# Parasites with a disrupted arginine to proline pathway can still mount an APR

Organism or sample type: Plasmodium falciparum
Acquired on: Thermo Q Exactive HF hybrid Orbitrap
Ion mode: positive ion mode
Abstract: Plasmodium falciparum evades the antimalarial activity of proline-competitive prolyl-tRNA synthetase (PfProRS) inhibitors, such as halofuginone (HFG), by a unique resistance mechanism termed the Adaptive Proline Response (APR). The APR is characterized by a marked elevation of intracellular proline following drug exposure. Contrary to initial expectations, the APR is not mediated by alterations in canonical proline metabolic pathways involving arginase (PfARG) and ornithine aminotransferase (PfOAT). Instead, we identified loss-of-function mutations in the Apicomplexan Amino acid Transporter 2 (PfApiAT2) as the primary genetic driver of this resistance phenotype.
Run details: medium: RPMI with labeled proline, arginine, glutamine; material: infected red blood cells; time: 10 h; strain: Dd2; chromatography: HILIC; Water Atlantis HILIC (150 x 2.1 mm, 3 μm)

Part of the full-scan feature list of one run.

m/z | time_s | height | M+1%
308.279 | 124 | 7.9e5 | -
345.143 | 124 | 7.4e5 | 18
256.263 | 124 | 7.4e5 | 17
109.101 | 124 | 7.3e5 | -
183.113 | 124 | 7.3e5 | -
279.179 | 124 | 5.5e5 | -
139.075 | 124 | 4.9e5 | -
99.044 | 124 | 4.4e5 | -
111.080 | 124 | 4.2e5 | -
494.191 | 124 | 4.2e5 | 24
227.127 | 124 | 4.0e5 | -
123.080 | 125 | 2.4e6 | 12
200.201 | 125 | 8.1e5 | -
317.112 | 125 | 7.7e5 | 21
169.086 | 125 | 7.3e5 | -
141.091 | 125 | 6.1e5 | -
394.351 | 125 | 5.7e5 | -
298.273 | 125 | 5.7e5 | -
167.106 | 125 | 5.4e5 | -
181.122 | 125 | 5.4e5 | -
235.190 | 125 | 5.2e5 | -
137.096 | 125 | 4.7e5 | -
166.086 | 125 | 4.7e5 | -
331.128 | 125 | 4.7e5 | 24
221.138 | 125 | 3.8e5 | -
199.180 | 125 | 2.8e6 | 14
282.278 | 125 | 9.4e5 | 25
324.289 | 125 | 6.5e5 | 23
306.242 | 125 | 5.8e5 | -
413.195 | 125 | 5.5e5 | 25
194.117 | 125 | 4.9e5 | -
380.336 | 125 | 4.5e5 | -
458.346 | 125 | 4.4e5 | -
267.158 | 125 | 4.0e5 | -
368.263 | 125 | 3.9e5 | -
348.289 | 125 | 3.7e5 | -
256.226 | 125 | 3.7e5 | -
183.078 | 125 | 3.0e6 | 8
326.304 | 125 | 2.6e6 | 21
172.169 | 125 | 2.6e6 | 10
183.101 | 125 | 1.2e6 | 10
347.159 | 125 | 1.0e6 | 17
97.065 | 125 | 1.0e6 | -
101.060 | 125 | 9.8e5 | -
211.133 | 125 | 8.5e5 | -
115.075 | 125 | 8.1e5 | -
476.263 | 125 | 7.8e5 | 27
293.195 | 125 | 7.5e5 | -
95.085 | 125 | 6.8e5 | -
235.153 | 125 | 6.8e5 | -
121.101 | 125 | 6.7e5 | -
240.122 | 125 | 6.2e5 | -
155.106 | 125 | 6.1e5 | -
199.133 | 125 | 5.4e5 | -
153.091 | 125 | 5.0e5 | -
314.304 | 125 | 4.8e5 | -
193.158 | 125 | 4.8e5 | -
155.046 | 125 | 4.7e5 | -
211.169 | 125 | 4.3e5 | -
139.111 | 125 | 4.2e5 | -
251.164 | 125 | 4.2e5 | -
225.148 | 125 | 4.1e5 | -
197.117 | 125 | 4.0e5 | -
195.138 | 125 | 3.9e5 | -
258.206 | 125 | 3.8e5 | -
313.117 | 125 | 3.7e5 | -
301.117 | 125 | 3.3e6 | 15
279.092 | 125 | 2.9e6 | 18
195.087 | 125 | 1.9e6 | 10
181.026 | 125 | 1.5e6 | -
153.077 | 125 | 5.7e5 | -
153.054 | 125 | 5.2e5 | -
337.115 | 125 | 4.7e5 | -
343.187 | 125 | 4.2e5 | -
209.153 | 125 | 3.8e5 | -
107.070 | 126 | 6.7e5 | -
244.190 | 126 | 2.8e6 | 14
333.143 | 126 | 1.6e6 | 20
256.096 | 126 | 1.4e6 | 18
214.180 | 126 | 1.3e6 | 12
700.570 | 126 | 1.0e6 | 49
212.164 | 126 | 7.7e5 | -
377.044 | 126 | 7.4e5 | 20
359.123 | 126 | 4.9e5 | -
272.112 | 126 | 4.3e5 | -
212.091 | 126 | 1.8e6 | 14
397.382 | 126 | 1.3e6 | 30
401.340 | 126 | 9.2e5 | 27
172.133 | 126 | 8.3e5 | 13
171.149 | 126 | 8.2e5 | -
319.128 | 126 | 7.3e5 | 16
316.283 | 126 | 5.0e5 | -
140.070 | 126 | 4.0e5 | -
200.164 | 126 | 4.0e5 | -
302.101 | 126 | 4.0e5 | -
217.107 | 126 | 3.9e5 | -
383.366 | 126 | 3.7e5 | -
369.350 | 126 | 2.1e6 | 34
147.931 | 126 | 1.8e6 | -
149.930 | 126 | 1.6e6 | -
188.957 | 126 | 1.5e6 | -
190.957 | 126 | 1.4e6 | -
207.159 | 126 | 1.2e6 | 11
385.345 | 126 | 9.0e5 | 31
444.056 | 126 | 7.2e5 | -
499.056 | 127 | 4.5e5 | -
462.349 | 127 | 5.7e5 | 28
100.075 | 128 | 2.8e6 | -
196.169 | 128 | 2.5e6 | -
158.027 | 128 | 2.2e6 | 7
216.085 | 129 | 1.1e6 | -
141.000 | 129 | 6.8e5 | -
80.049 | 129 | 3.9e5 | -
158.027 | 130 | 1.7e6 | -
163.133 | 131 | 1.1e6 | -
207.159 | 131 | 7.3e5 | -
158.027 | 132 | 1.6e6 | -
196.169 | 132 | 2.7e6 | -
713.065 | 132 | 6.4e5 | -
336.052 | 132 | 6.2e5 | -
715.062 | 132 | 4.9e5 | -
342.043 | 132 | 4.0e5 | -
338.049 | 132 | 1.2e6 | -
711.068 | 132 | 5.6e5 | -
179.040 | 132 | 4.3e5 | -
340.046 | 133 | 9.6e5 | -
446.053 | 133 | 7.1e5 | -
177.043 | 133 | 4.5e5 | -
285.046 | 133 | 4.0e5 | -
100.075 | 134 | 2.9e6 | -
196.169 | 134 | 2.8e6 | -
163.133 | 136 | 1.0e6 | -
100.075 | 139 | 3.1e6 | -
100.075 | 140 | 3.1e6 | -
158.027 | 141 | 1.1e6 | -
196.169 | 143 | 3.3e6 | -
265.003 | 143 | 1.8e6 | -
460.268 | 143 | 9.9e5 | 27
119.086 | 143 | 8.4e5 | -
208.060 | 143 | 5.0e5 | 14
701.617 | 143 | 3.9e5 | 49
118.065 | 144 | 5.3e5 | -
74.096 | 144 | 4.7e5 | -
118.065 | 147 | 4.7e5 | -
74.096 | 148 | 5.6e5 | 6
163.133 | 148 | 8.6e5 | -
195.087 | 149 | 1.7e6 | -
125.090 | 149 | 1.7e6 | 3
102.128 | 149 | 1.5e6 | -
100.075 | 150 | 3.1e6 | -
195.087 | 150 | 1.8e6 | 9
431.205 | 150 | 4.7e5 | 30
196.169 | 150 | 3.3e6 | -
228.195 | 150 | 1.7e6 | -
153.077 | 150 | 6.4e5 | -
448.232 | 150 | 8.0e5 | 23
172.169 | 151 | 7.2e5 | 11
328.320 | 151 | 2.6e6 | 21
300.289 | 151 | 2.6e6 | 19
212.091 | 151 | 1.8e6 | 10
333.143 | 151 | 1.1e6 | 17
255.112 | 151 | 9.7e5 | 16
326.304 | 151 | 8.9e5 | 20
681.648 | 151 | 8.6e5 | 44
256.096 | 151 | 5.9e5 | 16
331.128 | 151 | 5.5e5 | 17
240.122 | 151 | 5.0e5 | 14
226.180 | 151 | 2.8e6 | 13
244.190 | 151 | 2.3e6 | 16
301.117 | 151 | 1.7e6 | 17
214.180 | 151 | 1.4e6 | 12
199.188 | 151 | 9.2e5 | 7
74.096 | 151 | 6.0e5 | -
207.159 | 152 | 2.7e6 | 11
200.164 | 152 | 4.0e5 | 13
279.093 | 152 | 1.2e6 | 18
212.164 | 153 | 4.0e5 | 16
195.088 | 153 | 1.2e6 | -
201.232 | 153 | 4.2e5 | -
102.128 | 153 | 1.6e6 | -
195.087 | 154 | 1.1e6 | -
212.091 | 156 | 7.1e5 | -
118.065 | 156 | 4.8e5 | -
102.091 | 156 | 8.4e5 | 6
195.087 | 157 | 1.2e6 | -
212.091 | 157 | 5.5e5 | -
100.075 | 158 | 3.4e6 | -
171.149 | 158 | 2.1e6 | -
172.133 | 158 | 8.3e5 | -
74.096 | 159 | 6.5e5 | -
369.350 | 161 | 6.5e5 | 26
397.382 | 161 | 4.7e5 | 27
196.169 | 161 | 3.3e6 | -
74.096 | 161 | 7.5e5 | -
170.117 | 162 | 4.8e5 | -
158.027 | 163 | 1.1e6 | -
163.133 | 163 | 7.0e5 | -
158.027 | 165 | 1.2e6 | -
102.128 | 165 | 1.1e6 | -
196.169 | 165 | 3.2e6 | -
